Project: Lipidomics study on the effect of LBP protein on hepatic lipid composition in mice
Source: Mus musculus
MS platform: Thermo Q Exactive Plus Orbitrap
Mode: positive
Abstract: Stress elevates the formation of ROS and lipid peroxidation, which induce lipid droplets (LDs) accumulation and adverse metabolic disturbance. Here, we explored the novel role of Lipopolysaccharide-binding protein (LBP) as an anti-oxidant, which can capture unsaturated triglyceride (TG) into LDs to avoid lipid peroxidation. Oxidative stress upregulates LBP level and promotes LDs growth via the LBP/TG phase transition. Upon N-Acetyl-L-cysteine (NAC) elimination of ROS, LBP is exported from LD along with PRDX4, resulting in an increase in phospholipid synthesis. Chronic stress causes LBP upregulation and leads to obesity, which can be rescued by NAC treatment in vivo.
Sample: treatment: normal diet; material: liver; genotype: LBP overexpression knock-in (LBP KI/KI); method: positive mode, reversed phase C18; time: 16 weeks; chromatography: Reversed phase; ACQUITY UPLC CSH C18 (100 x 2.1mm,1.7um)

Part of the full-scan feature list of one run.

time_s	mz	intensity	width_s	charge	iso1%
904	1464.9966	1.1e5	15	1	100
905	552.4924	1.2e6	7	1	48
905	895.7389	1.4e5	19	-	-
906	652.6640	3.4e5	5	1	59
906	674.6457	3.1e5	5	-	-
906	867.7093	7.7e4	11	-	-
908	1515.0126	2.2e5	7	1	108
908	1519.9669	1.4e5	6	1	92
908	647.5070	9.0e4	5	-	-
909	1081.3137	9.0e5	6	1	103
909	1096.3285	4.2e5	6	1	109
909	1095.3297	3.0e5	6	-	-
909	724.6484	1.5e5	7	-	-
909	729.6047	1.1e5	8	-	-
911	750.6650	1.3e5	5	-	-
912	977.7313	2.0e5	8	-	-
912	755.6200	1.1e5	7	-	-
915	966.7589	2.1e5	4	1	69
915	972.7180	1.3e5	8	-	-
916	522.5635	9.9e5	6	1	37
918	1414.9807	1.3e5	10	1	92
918	1419.9348	9.5e4	7	-	-
919	1491.0134	2.2e5	7	1	89
919	893.7242	2.2e5	18	1	59
919	1469.9407	1.6e5	7	-	-
919	888.7685	1.0e5	18	-	-
919	873.7347	9.4e4	36	-	-
920	1445.9510	8.3e5	7	1	90
920	985.7152	6.3e5	5	1	74
920	980.7597	4.5e5	7	1	58
920	963.7331	2.3e5	7	-	-
920	1490.9223	1.4e5	7	-	-
920	921.6981	1.4e5	10	1	59
920	230.1402	9.3e4	186	-	-
920	919.7406	8.0e4	10	-	-
922	573.4903	8.3e5	8	1	41
922	1423.9692	5.2e5	7	1	88
922	510.5633	3.9e5	5	-	-
922	1008.7886	2.4e5	8	1	64
922	1007.7718	1.6e5	5	-	-
923	690.7885	7.1e5	5	1	59
923	916.7425	3.1e5	10	1	71
923	892.7976	2.5e5	10	-	-
923	532.4230	1.7e5	149	-	-
923	920.8281	1.3e5	8	-	-
923	264.2413	9.9e4	119	-	-
923	299.1865	9.6e4	135	-	-
923	505.3946	9.4e4	104	-	-
923	814.6953	8.5e4	8	-	-
923	788.6795	8.3e4	7	-	-
923	642.4977	8.1e4	110	-	-
923	311.1865	7.9e4	82	-	-
923	447.3498	7.9e4	204	-	-
923	283.2836	7.8e4	108	-	-
924	1493.9461	1.2e6	7	1	85
924	1495.0404	5.7e5	11	1	101
924	365.1068	5.2e5	107	1	16
924	943.7616	4.6e5	10	1	67
924	1515.9297	4.5e5	8	1	114
924	970.7887	3.7e5	8	1	66
924	906.8520	3.4e5	7	-	-
924	1487.9362	3.1e5	7	1	96
924	908.8681	2.9e5	11	1	68
924	337.2748	2.8e5	18	-	-
924	867.7297	2.6e5	17	-	-
924	1503.9032	2.2e5	7	1	85
924	1525.8854	2.1e5	6	-	-
924	1509.9159	2.1e5	7	1	98
924	1552.1083	2.0e5	6	-	-
924	1505.9388	2.0e5	7	-	-
924	367.2487	1.6e5	12	-	-
924	908.7943	1.5e5	7	-	-
924	210.0806	1.3e5	6	-	-
924	269.1759	1.1e5	139	-	-
924	500.3971	1.1e5	329	-	-
924	236.1684	1.1e5	15	-	-
924	864.7677	1.0e5	18	-	-
924	294.2158	9.9e4	276	-	-
924	573.9028	9.6e4	279	-	-
924	922.7663	8.7e4	17	-	-
924	760.2246	8.7e4	106	-	-
924	513.8448	8.4e4	40	-	-
924	247.1701	8.3e4	110	-	-
924	544.4595	8.3e4	114	-	-
924	323.2593	8.2e4	17	-	-
924	383.2810	7.7e4	247	-	-
924	293.1758	7.4e4	91	-	-
926	766.6935	3.7e5	8	1	49
926	712.6483	2.5e5	11	1	59
926	708.5164	1.4e5	19	-	-
926	528.4285	1.1e5	343	-	-
926	292.2283	9.6e4	265	-	-
926	259.1188	9.3e4	234	-	-
926	208.1342	9.1e4	87	-	-
926	209.0818	9.1e4	116	-	-
926	314.2422	8.3e4	211	-	-
926	796.7412	7.9e4	7	-	-
926	376.2709	7.6e4	48	-	-
926	340.2854	7.5e4	80	-	-
927	738.6638	8.5e5	7	1	45
